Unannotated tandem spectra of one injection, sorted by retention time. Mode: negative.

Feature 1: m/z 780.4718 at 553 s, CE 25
[(780.468, 21%) (722.513, 37%) (465.142, 6%) (436.283, 17%) (303.233, 100%) (256.235, 6%) (255.233, 8%)]

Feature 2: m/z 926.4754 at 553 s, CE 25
[(722.512, 73%) (436.283, 10%) (383.350, 6%) (303.233, 100%) (259.243, 8%) (205.197, 6%) (159.101, 6%) (112.984, 37%)]

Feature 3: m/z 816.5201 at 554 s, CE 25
[(756.555, 60%) (748.527, 55%) (748.400, 6%) (580.549, 6%) (462.299, 6%) (436.282, 17%) (355.264, 7%) (329.249, 100%) (303.233, 33%) (293.248, 8%) (281.249, 93%) (279.233, 39%) (269.248, 12%) (267.233, 73%) (255.233, 10%) (253.217, 6%) (168.043, 5%) (84.063, 5%)]

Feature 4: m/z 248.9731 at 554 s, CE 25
[(249.027, 1%) (249.016, 1%) (248.973, 100%) (248.919, 1%)]

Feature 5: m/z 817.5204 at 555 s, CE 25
[(757.559, 51%) (749.532, 91%) (562.471, 7%) (437.287, 13%) (436.280, 11%) (330.252, 81%) (329.249, 100%) (304.236, 32%) (303.234, 32%) (286.264, 7%) (282.252, 35%) (281.248, 55%) (280.236, 17%) (279.233, 24%) (268.237, 20%) (267.233, 41%) (255.233, 9%) (77.103, 6%)]

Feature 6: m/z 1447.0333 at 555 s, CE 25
[(1366.195, 9%) (1210.293, 8%) (1132.827, 9%) (980.711, 8%) (723.518, 30%) (722.517, 27%) (662.745, 8%) (436.284, 16%) (304.237, 36%) (303.233, 100%) (284.691, 8%) (252.850, 7%) (116.893, 7%)]

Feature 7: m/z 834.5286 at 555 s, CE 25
[(799.973, 8%) (766.539, 28%) (436.284, 6%) (419.258, 9%) (329.252, 6%) (305.249, 100%) (283.264, 16%) (281.249, 30%) (83.088, 6%)]

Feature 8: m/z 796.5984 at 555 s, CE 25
[(736.574, 28%) (728.519, 33%) (580.569, 19%) (580.494, 17%) (504.787, 10%) (420.070, 9%) (287.287, 100%) (281.248, 32%) (267.233, 59%) (241.217, 29%) (210.188, 10%)]

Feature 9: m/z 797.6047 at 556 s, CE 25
[(737.583, 36%) (466.294, 6%) (288.293, 100%) (241.217, 35%)]

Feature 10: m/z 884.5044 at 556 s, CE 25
[(816.509, 7%) (748.528, 81%) (748.403, 6%) (462.301, 5%) (436.283, 19%) (329.248, 100%) (303.233, 51%) (285.260, 7%) (112.985, 24%)]

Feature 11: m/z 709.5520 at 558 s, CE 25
[(709.552, 19%) (288.293, 100%) (241.217, 35%)]

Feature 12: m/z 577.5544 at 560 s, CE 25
[(531.547, 100%) (414.382, 15%) (308.311, 13%) (266.248, 21%) (196.946, 15%) (195.816, 15%) (138.834, 14%) (91.023, 12%)]

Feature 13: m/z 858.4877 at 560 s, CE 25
[(722.514, 55%) (436.284, 12%) (303.233, 100%) (277.297, 6%) (135.111, 6%) (112.984, 26%)]

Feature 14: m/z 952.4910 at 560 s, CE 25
[(810.127, 13%) (748.528, 100%) (610.154, 12%) (608.825, 14%) (580.585, 25%) (580.502, 23%) (462.298, 16%) (443.229, 12%) (329.247, 69%) (303.233, 69%) (165.029, 12%) (112.984, 78%) (94.961, 13%)]

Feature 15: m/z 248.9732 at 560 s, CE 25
[(248.973, 100%) (112.984, 1%)]

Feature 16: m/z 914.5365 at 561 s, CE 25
[(180.973, 5%) (112.984, 100%)]

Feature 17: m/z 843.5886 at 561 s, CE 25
[(805.550, 7%) (783.570, 14%) (775.548, 21%) (715.576, 11%) (330.253, 27%) (329.250, 27%) (295.265, 7%) (293.249, 9%) (282.253, 9%) (281.249, 12%) (279.233, 13%) (275.060, 6%) (275.029, 6%) (112.984, 100%) (93.873, 6%) (82.873, 6%)]

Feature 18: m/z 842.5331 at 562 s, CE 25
[(782.568, 28%) (774.545, 40%) (693.362, 7%) (580.544, 15%) (580.459, 10%) (462.297, 13%) (329.249, 100%) (305.246, 7%) (303.232, 9%) (295.264, 15%) (293.248, 24%) (281.249, 40%) (279.234, 36%) (224.021, 7%)]

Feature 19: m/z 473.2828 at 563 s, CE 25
[(473.281, 100%) (302.775, 4%) (275.333, 4%) (139.183, 4%) (135.128, 4%)]

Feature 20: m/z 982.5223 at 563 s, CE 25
[(598.769, 7%) (580.574, 10%) (580.500, 12%) (530.568, 8%) (430.289, 8%) (180.974, 8%) (112.984, 100%) (106.992, 8%)]

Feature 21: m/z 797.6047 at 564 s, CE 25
[(737.583, 39%) (466.294, 5%) (288.293, 100%) (282.251, 5%) (281.249, 6%) (255.233, 5%) (241.217, 39%)]

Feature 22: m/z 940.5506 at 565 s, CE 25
[(180.973, 6%) (112.984, 100%) (97.478, 7%)]

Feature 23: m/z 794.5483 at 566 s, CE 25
[(744.556, 44%) (480.311, 6%) (281.249, 100%) (255.233, 73%)]

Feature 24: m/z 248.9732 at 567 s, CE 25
[(249.026, 1%) (248.973, 100%) (248.919, 1%)]

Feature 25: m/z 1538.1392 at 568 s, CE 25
[(1297.122, 9%) (977.718, 9%) (827.343, 10%) (744.555, 38%) (718.537, 38%) (330.577, 8%) (325.799, 8%) (283.261, 9%) (281.249, 57%) (255.257, 10%) (255.232, 100%) (219.199, 8%) (108.181, 7%) (107.573, 7%) (106.020, 7%) (102.546, 7%) (97.481, 22%) (97.474, 13%)]

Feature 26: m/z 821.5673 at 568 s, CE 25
[(696.104, 36%) (292.680, 38%) (282.253, 85%) (281.248, 100%) (230.153, 49%) (111.029, 35%)]

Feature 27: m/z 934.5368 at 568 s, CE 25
[(895.715, 5%) (430.853, 5%) (379.411, 4%) (277.143, 5%) (174.955, 100%) (167.850, 4%) (146.960, 27%)]

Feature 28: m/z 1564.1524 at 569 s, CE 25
[(744.555, 88%) (480.310, 7%) (281.249, 100%) (255.233, 52%) (97.478, 4%) (82.730, 5%)]

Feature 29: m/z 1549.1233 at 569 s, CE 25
[(789.548, 51%) (788.550, 54%) (702.518, 71%) (701.511, 80%) (438.273, 12%) (437.268, 34%) (420.261, 42%) (419.256, 81%) (417.241, 24%) (284.267, 31%) (283.265, 100%) (282.251, 16%) (281.248, 57%) (230.573, 16%) (152.995, 73%) (97.483, 18%) (97.476, 76%) (78.957, 40%)]

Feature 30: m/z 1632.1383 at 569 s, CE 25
[(744.555, 8%) (281.248, 9%) (255.231, 6%) (112.984, 100%) (97.479, 17%)]

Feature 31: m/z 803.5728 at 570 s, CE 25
[(743.543, 38%) (283.264, 36%) (281.249, 100%) (255.234, 56%) (235.776, 43%) (189.071, 32%) (156.953, 37%)]

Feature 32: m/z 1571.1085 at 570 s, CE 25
[(915.843, 30%) (811.528, 77%) (810.525, 100%) (580.667, 31%) (580.516, 44%) (441.333, 26%) (281.247, 65%) (218.525, 29%) (197.026, 29%) (165.891, 33%) (146.857, 26%) (138.890, 31%) (135.195, 34%) (97.479, 42%) (90.595, 29%) (88.714, 31%) (82.092, 26%) (76.841, 28%)]

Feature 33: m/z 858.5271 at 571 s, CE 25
[(790.544, 51%) (717.557, 10%) (480.315, 19%) (335.715, 10%) (327.232, 100%) (283.269, 62%) (283.242, 28%) (191.870, 9%) (140.011, 9%) (130.114, 10%) (96.958, 8%)]

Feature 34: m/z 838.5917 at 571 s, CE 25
[(778.586, 100%) (675.732, 6%) (651.481, 7%) (545.955, 7%) (494.360, 11%) (380.078, 6%) (329.248, 18%) (305.248, 23%) (303.232, 17%) (301.217, 93%) (283.264, 6%) (281.246, 10%) (257.228, 17%) (255.233, 97%) (152.995, 8%) (110.998, 5%) (103.118, 6%)]

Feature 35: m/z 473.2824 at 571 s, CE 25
[(473.282, 100%) (337.308, 6%) (328.742, 5%) (213.086, 6%) (111.906, 5%)]

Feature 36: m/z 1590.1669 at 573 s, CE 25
[(770.571, 27%) (744.555, 29%) (281.249, 100%) (255.233, 15%) (97.478, 7%)]

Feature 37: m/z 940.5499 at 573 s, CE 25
[(180.972, 9%) (112.984, 100%)]

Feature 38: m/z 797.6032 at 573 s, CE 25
[(745.558, 5%) (737.582, 36%) (288.293, 100%) (282.252, 8%) (281.249, 10%) (255.232, 6%) (241.217, 35%)]

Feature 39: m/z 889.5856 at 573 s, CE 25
[(889.581, 100%) (817.969, 8%) (581.307, 19%) (419.257, 20%) (374.762, 6%) (313.114, 7%) (307.264, 33%) (287.038, 7%) (283.264, 36%) (241.011, 40%) (223.003, 7%) (180.090, 7%) (159.102, 9%) (129.974, 11%) (102.961, 7%) (102.955, 30%)]

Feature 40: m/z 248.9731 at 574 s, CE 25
[(249.026, 1%) (248.973, 100%) (248.919, 1%)]

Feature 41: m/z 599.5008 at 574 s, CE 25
[(578.386, 100%) (471.234, 84%) (350.905, 92%) (285.919, 80%) (148.830, 81%) (111.043, 85%)]

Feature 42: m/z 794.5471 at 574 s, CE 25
[(744.555, 45%) (480.311, 5%) (303.233, 21%) (283.264, 12%) (281.249, 100%) (255.233, 48%)]

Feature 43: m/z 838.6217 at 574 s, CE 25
[(778.593, 47%) (540.367, 4%) (301.217, 13%) (255.233, 100%)]

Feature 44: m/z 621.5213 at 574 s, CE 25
[(262.994, 18%) (252.337, 21%) (196.429, 23%) (158.832, 18%) (113.351, 18%) (97.479, 91%) (84.008, 100%)]

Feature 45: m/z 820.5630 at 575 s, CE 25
[(770.572, 24%) (329.249, 6%) (281.249, 100%)]

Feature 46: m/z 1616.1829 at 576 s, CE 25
[(770.570, 42%) (281.249, 100%) (97.478, 11%)]

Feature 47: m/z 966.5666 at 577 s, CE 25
[(180.973, 6%) (112.984, 100%)]

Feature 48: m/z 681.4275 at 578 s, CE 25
[(681.426, 59%) (635.417, 100%) (409.049, 55%) (224.274, 53%) (103.918, 71%)]

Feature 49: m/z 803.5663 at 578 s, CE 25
[(702.517, 100%) (420.260, 29%) (419.260, 49%) (408.883, 15%) (284.267, 70%) (283.266, 76%) (282.253, 33%) (281.249, 51%) (279.234, 17%) (152.995, 73%) (78.957, 39%)]

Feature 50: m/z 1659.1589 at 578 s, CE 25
[(1334.428, 10%) (370.377, 7%) (309.051, 7%) (281.247, 10%) (230.534, 13%) (169.604, 7%) (151.951, 8%) (112.984, 100%) (97.483, 11%) (97.476, 66%) (76.484, 7%)]

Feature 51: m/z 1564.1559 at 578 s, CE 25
[(745.556, 50%) (744.553, 72%) (728.440, 18%) (607.862, 18%) (580.543, 28%) (580.469, 21%) (578.977, 20%) (454.290, 19%) (282.251, 30%) (281.249, 100%) (255.233, 55%) (253.217, 23%) (246.450, 17%) (235.363, 17%) (190.453, 18%) (97.481, 23%) (75.232, 17%)]

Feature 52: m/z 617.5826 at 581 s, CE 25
[(571.579, 100%) (551.109, 29%) (542.387, 30%) (309.154, 23%) (187.817, 26%) (175.826, 23%) (164.202, 25%) (108.087, 24%)]

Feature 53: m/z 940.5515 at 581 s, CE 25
[(180.973, 7%) (112.984, 100%)]

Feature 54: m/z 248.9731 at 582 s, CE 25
[(249.027, 1%) (249.016, 1%) (248.973, 100%) (248.920, 1%)]

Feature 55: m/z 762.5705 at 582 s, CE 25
[(726.587, 17%) (702.543, 18%) (694.281, 11%) (675.506, 10%) (450.298, 17%) (443.535, 10%) (393.736, 9%) (343.263, 14%) (329.249, 100%) (327.233, 34%) (312.008, 9%) (303.233, 12%) (283.242, 11%) (253.217, 55%) (230.267, 11%) (118.957, 7%)]

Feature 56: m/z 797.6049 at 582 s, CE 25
[(737.584, 39%) (288.293, 100%) (282.253, 9%) (281.249, 11%) (241.217, 26%)]

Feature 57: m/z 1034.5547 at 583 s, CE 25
[(705.153, 5%) (580.622, 5%) (580.543, 8%) (580.467, 5%) (398.386, 4%) (363.969, 5%) (267.922, 5%) (114.983, 5%) (112.984, 100%)]

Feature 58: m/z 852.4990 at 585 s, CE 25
[(784.514, 10%) (716.522, 69%) (452.276, 6%) (281.280, 4%) (281.249, 100%) (255.233, 46%) (253.218, 8%) (112.984, 11%)]

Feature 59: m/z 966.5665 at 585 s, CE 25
[(180.972, 4%) (112.984, 100%)]

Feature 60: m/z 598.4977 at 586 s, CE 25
[(444.401, 71%) (328.041, 82%) (174.182, 65%) (140.033, 100%)]

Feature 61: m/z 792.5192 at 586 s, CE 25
[(732.554, 52%) (724.528, 36%) (580.522, 9%) (580.444, 10%) (574.317, 4%) (436.283, 10%) (331.266, 6%) (305.249, 100%) (303.233, 9%) (283.262, 5%) (269.249, 99%) (255.233, 76%) (241.217, 11%) (140.011, 6%)]

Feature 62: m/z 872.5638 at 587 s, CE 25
[(112.984, 100%)]

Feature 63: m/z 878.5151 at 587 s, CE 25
[(810.520, 14%) (742.539, 41%) (419.259, 5%) (296.267, 4%) (281.248, 100%) (241.012, 5%) (112.984, 7%)]

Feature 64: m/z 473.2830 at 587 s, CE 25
[(473.282, 100%) (303.780, 4%) (240.799, 4%) (194.153, 3%) (141.873, 3%) (114.949, 3%) (94.128, 4%)]

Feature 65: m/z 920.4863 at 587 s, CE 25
[(784.504, 21%) (716.527, 86%) (707.676, 14%) (631.301, 12%) (395.777, 13%) (281.250, 100%) (255.233, 33%) (112.984, 58%) (79.880, 11%)]

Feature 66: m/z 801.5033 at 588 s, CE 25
[(801.500, 38%) (599.529, 13%) (580.323, 19%) (579.260, 11%) (558.096, 14%) (464.238, 13%) (458.238, 13%) (307.266, 22%) (283.264, 18%) (282.251, 32%) (281.248, 100%) (275.941, 13%) (255.233, 37%)]

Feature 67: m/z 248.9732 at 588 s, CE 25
[(249.027, 1%) (249.016, 1%) (248.973, 100%) (248.931, 1%) (248.919, 1%)]

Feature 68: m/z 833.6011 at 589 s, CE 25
[(773.579, 72%) (561.714, 24%) (534.909, 18%) (510.658, 18%) (284.265, 32%) (283.256, 45%) (282.252, 100%) (281.246, 84%) (280.236, 63%) (279.232, 38%) (180.176, 19%) (128.166, 18%)]

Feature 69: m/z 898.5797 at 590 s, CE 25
[(112.984, 100%)]

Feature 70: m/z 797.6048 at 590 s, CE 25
[(737.586, 48%) (288.292, 100%) (281.247, 9%) (280.238, 7%) (279.234, 6%) (275.761, 6%) (241.216, 43%) (127.112, 5%)]

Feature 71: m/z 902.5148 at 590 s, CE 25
[(766.541, 55%) (632.525, 5%) (480.307, 9%) (470.349, 5%) (303.233, 100%) (283.265, 30%) (277.870, 5%) (259.242, 7%) (230.746, 5%) (112.984, 13%)]

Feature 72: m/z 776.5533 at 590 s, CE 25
[(776.556, 44%) (716.555, 63%) (609.314, 14%) (455.812, 18%) (355.265, 98%) (281.249, 47%) (267.233, 100%) (255.233, 47%) (253.217, 58%) (89.993, 12%)]

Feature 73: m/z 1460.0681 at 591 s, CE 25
[(935.092, 4%) (780.676, 4%) (742.542, 19%) (716.528, 17%) (586.217, 4%) (536.826, 5%) (313.667, 4%) (281.279, 6%) (281.249, 100%) (255.233, 14%) (253.218, 12%) (145.037, 4%)]

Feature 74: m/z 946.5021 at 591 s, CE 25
[(806.337, 8%) (742.540, 50%) (580.527, 14%) (580.451, 16%) (537.373, 9%) (463.893, 9%) (281.249, 100%) (269.297, 8%) (112.984, 40%)]

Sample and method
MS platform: Thermo Q Exactive Orbitrap
Preparation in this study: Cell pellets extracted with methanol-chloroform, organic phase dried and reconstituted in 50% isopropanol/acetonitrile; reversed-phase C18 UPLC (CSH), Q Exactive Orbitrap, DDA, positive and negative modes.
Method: negative ion mode
Run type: pooled QC
Sample: sample source: Renal cancer cells (RCC4) Factor Value[Ion; chromatography: Reversed phase; ACQUITY UPLC CSH C18 (150 x 2.1mm,1.7um)
Study: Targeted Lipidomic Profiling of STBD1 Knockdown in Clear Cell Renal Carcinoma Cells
